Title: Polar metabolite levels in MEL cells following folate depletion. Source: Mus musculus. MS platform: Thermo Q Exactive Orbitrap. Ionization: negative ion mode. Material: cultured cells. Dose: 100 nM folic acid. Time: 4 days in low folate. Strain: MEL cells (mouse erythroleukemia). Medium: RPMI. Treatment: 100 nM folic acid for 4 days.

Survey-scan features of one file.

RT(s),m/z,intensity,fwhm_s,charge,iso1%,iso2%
1153,655.292,2.4e5,23,-,-,-
1153,208.955,2.3e5,28,-,-,-
1153,187.956,2.2e5,23,-,-,-
1153,142.983,2.1e5,28,-,-,-
1153,346.889,2.0e5,31,-,-,-
1153,349.391,2.0e5,23,-,-,-
1153,972.690,1.9e5,18,-,-,-
1153,887.714,1.9e5,9,-,-,-
1153,253.928,1.5e5,20,-,-,-
1153,100.952,1.3e5,20,-,-,-
1153,101.020,1.1e5,27,-,-,-
1153,122.977,9.3e4,19,-,-,-
1154,122.963,4.6e5,18,-,-,-
1154,480.854,4.6e5,23,-,-,-
1154,163.964,4.3e5,28,-,-,-
1154,449.862,3.8e5,23,-,-,-
1154,164.965,3.1e5,34,-,-,-
1154,333.900,2.8e5,17,-,-,-
1154,122.974,2.6e5,31,-,-,-
1154,865.731,2.0e5,18,-,-,-
1154,202.953,2.0e5,33,-,-,-
1154,189.026,1.7e5,27,-,-,-
1154,262.908,1.7e5,26,-,-,-
1154,397.861,1.6e5,38,-,-,-
1154,567.832,1.5e5,23,-,-,-
1154,692.787,1.3e5,17,-,-,-
1154,147.963,8.2e4,13,-,-,-
1154,91.746,7.5e4,19,-,-,-
1155,122.964,4.1e5,13,-,-,-
1155,100.989,3.2e5,16,-,-,-
1155,256.927,3.0e5,30,-,-,-
1155,122.924,1.5e5,16,-,-,-
1155,229.047,1.3e5,33,-,-,-
1155,141.982,1.2e5,23,-,-,-
1155,331.895,1.2e5,20,-,-,-
1155,697.773,1.2e5,11,-,-,-
1157,306.922,3.3e5,44,-,-,-
1157,355.903,2.8e5,28,-,-,-
1157,101.013,1.2e5,36,-,-,-
1157,100.952,7.9e4,14,-,-,-
1158,129.020,3.8e5,11,-,-,-
1158,527.331,2.9e5,26,-,-,-
1158,294.918,2.2e5,18,-,-,-
1158,944.695,1.4e5,9,-,-,-
1158,150.963,1.2e5,10,-,-,-
1158,485.840,8.7e4,10,-,-,-
1160,332.902,3.0e5,13,-,-,-
1160,188.872,1.5e5,7,-,-,-
1160,122.932,1.4e5,9,-,-,-
1160,292.910,6.5e4,16,-,-,-
1161,720.771,7.4e4,9,-,-,-
1163,328.880,1.4e5,19,-,-,-
1163,799.732,1.3e5,17,-,-,-
1163,246.930,1.2e5,20,-,-,-
1163,116.963,8.4e4,9,-,-,-
1163,286.923,5.5e4,10,-,-,-
1164,232.925,8.1e4,11,-,-,-
1164,158.083,4.5e4,22,-,-,-
1165,84.009,5.3e5,75,-,-,-
1165,200.958,5.3e5,53,-,-,-
1165,222.916,2.5e5,30,-,-,-
1165,180.958,1.2e5,20,-,-,-
1165,759.413,8.4e4,7,-,-,-
1165,281.249,5.9e4,26,-,-,-
1167,673.771,3.0e5,9,-,-,-
1167,587.800,2.4e5,10,-,-,-
1167,640.784,2.3e5,11,-,-,-
1167,693.767,2.3e5,11,-,-,-
1167,726.752,2.0e5,14,-,-,-
1167,461.838,1.3e5,9,-,-,-
1167,905.696,1.2e5,6,-,-,-
1167,832.717,8.6e4,6,-,-,-
1167,737.421,8.5e4,9,-,-,-
1168,620.788,3.1e5,10,-,-,-
1168,567.804,2.2e5,11,-,-,-
1168,746.749,2.0e5,9,-,-,-
1168,779.736,1.7e5,13,-,-,-
1168,409.358,1.1e5,13,-,-,-
1168,885.701,8.8e4,7,-,-,-
1168,830.055,8.0e4,7,-,-,-
1168,807.718,6.2e4,6,-,-,-
1170,562.801,4.3e5,10,-,-,-
1170,840.707,3.3e5,10,1,17,-
1170,734.739,3.0e5,7,-,-,-
1170,156.944,2.5e5,29,-,-,-
1170,342.884,1.9e5,10,-,-,-
1170,946.672,1.9e5,9,-,-,-
1170,500.826,1.9e5,9,-,-,-
1170,648.770,1.1e5,7,-,-,-
1170,595.787,1.0e5,9,-,-,-
1170,356.376,1.0e5,11,-,-,-
1170,787.723,9.4e4,6,-,-,-
1170,754.737,8.1e4,7,-,-,-
1170,96.985,4.3e4,16,-,-,-
1171,116.929,1.8e5,23,-,-,-
1171,681.758,1.3e5,6,-,-,-
1171,140.966,1.3e5,23,-,-,-
1171,701.754,1.1e5,6,-,-,-
1171,458.834,9.4e4,9,-,-,-
1171,575.790,8.6e4,6,-,-,-
1171,469.825,6.9e4,6,-,-,-
1171,392.882,6.3e4,10,-,-,-
1173,363.861,3.6e5,9,-,-,-
1173,284.899,2.6e5,12,-,-,-
1173,644.748,2.5e5,7,-,-,-
1173,383.857,2.3e5,9,-,-,-
1173,578.775,2.2e5,7,-,-,-
1173,750.716,1.8e5,6,-,-,-
1173,856.681,1.3e5,7,-,-,-
1173,962.646,1.1e5,9,-,-,-
1173,302.891,9.0e4,19,-,-,-
1173,293.899,7.5e4,12,-,-,-
1173,194.953,5.8e4,12,-,-,-
1173,359.872,4.3e4,7,-,-,-
1173,372.881,4.0e4,9,-,-,-
1174,472.810,4.8e5,9,-,-,-
1174,538.781,4.0e5,9,-,-,-
1174,129.020,4.0e5,66,-,-,-
1174,424.830,2.3e5,9,1,24,-
1174,516.800,1.2e5,9,-,-,-
1174,286.917,1.2e5,10,-,-,-
1174,326.910,9.5e4,10,-,-,-
1174,391.844,8.5e4,6,-,-,-
1174,477.813,6.9e4,6,-,-,-
1174,328.889,6.6e4,9,-,-,-
1174,86.025,5.3e4,25,-,-,-
1174,540.780,4.4e4,6,-,-,-
1174,344.854,3.2e4,10,-,-,-
1176,178.935,4.8e5,13,-,-,-
1176,554.757,3.1e5,7,-,-,-
1176,288.896,2.2e5,12,-,-,-
1176,660.722,1.8e5,6,-,-,-
1176,371.848,1.6e5,7,-,-,-
1176,594.749,1.3e5,6,-,-,-
1176,379.835,1.0e5,6,-,-,-
1176,474.808,7.4e4,6,-,-,-
1176,348.876,7.4e4,9,-,-,-
1176,253.907,6.4e4,7,-,-,-
1176,388.869,6.2e4,10,-,-,-
1176,556.755,6.2e4,6,-,-,-
1176,358.858,5.7e4,10,-,-,-
1176,112.988,3.8e4,6,-,-,-
1176,156.067,2.8e4,6,-,-,-
1177,488.784,3.7e5,9,-,-,-
1177,161.958,2.3e5,17,-,-,-
1177,222.924,1.5e5,14,-,-,-
1177,220.945,1.4e5,16,-,-,-
1177,440.804,1.4e5,7,-,-,-
1177,187.935,1.4e5,13,-,-,-
1177,282.904,1.3e5,12,-,-,-
1177,676.698,1.3e5,4,-,-,-
1177,532.774,1.2e5,9,-,-,-
1177,610.725,1.1e5,7,-,-,-
1177,490.782,9.6e4,7,-,-,-
1177,269.881,9.3e4,7,-,-,-
1177,202.941,8.9e4,20,-,-,-
1177,572.729,7.4e4,6,-,-,-
1177,798.637,7.0e4,6,-,-,-
1177,410.836,6.9e4,7,-,-,-
1177,388.853,6.0e4,7,-,-,-
1177,308.883,4.3e4,10,-,-,-
1177,127.052,3.9e4,17,-,-,-
1177,174.017,3.9e4,9,-,-,-
1177,344.864,3.9e4,10,-,-,-
1177,180.933,3.4e4,9,-,-,-
1178,94.993,5.4e5,32,-,-,-
1178,304.870,4.2e5,12,-,-,-
1178,504.757,3.0e5,9,-,-,-
1178,570.731,2.2e5,9,-,-,-
1178,216.932,1.9e5,17,-,-,-
1178,548.748,1.8e5,9,-,-,-
1178,244.932,1.2e5,22,-,-,-
1178,692.671,1.1e5,6,-,-,-
1178,506.755,9.1e4,6,-,-,-
1178,158.951,7.8e4,19,-,-,-
1178,626.699,7.7e4,7,-,-,-
1178,198.963,7.2e4,13,-,-,-
1178,166.023,4.1e4,13,-,-,-
1178,123.902,2.8e4,7,-,-,-
1180,586.705,2.4e5,9,-,-,-
1180,404.827,2.0e5,12,-,-,-
1180,564.723,1.8e5,10,-,-,-
1180,298.877,1.3e5,16,-,-,-
1180,180.953,1.2e5,25,-,-,-
1180,238.890,9.8e4,13,-,-,-
1180,426.810,9.6e4,12,-,-,-
1180,456.778,8.3e4,9,-,-,-
1180,708.645,8.3e4,7,-,-,-
1180,566.721,7.7e4,10,-,-,-
1180,846.560,6.9e4,6,-,-,-
1180,588.702,6.8e4,7,-,-,-
1180,686.663,6.5e4,7,-,-,-
1180,642.672,4.7e4,7,-,-,-
1180,98.949,4.6e4,9,-,-,-
1180,420.816,4.5e4,9,-,-,-
1180,324.857,4.2e4,13,-,-,-
1180,160.062,3.8e4,13,-,-,-
1180,135.945,2.9e4,10,-,-,-
1181,118.964,2.5e5,7,-,-,-
1181,520.732,2.4e5,10,-,-,-
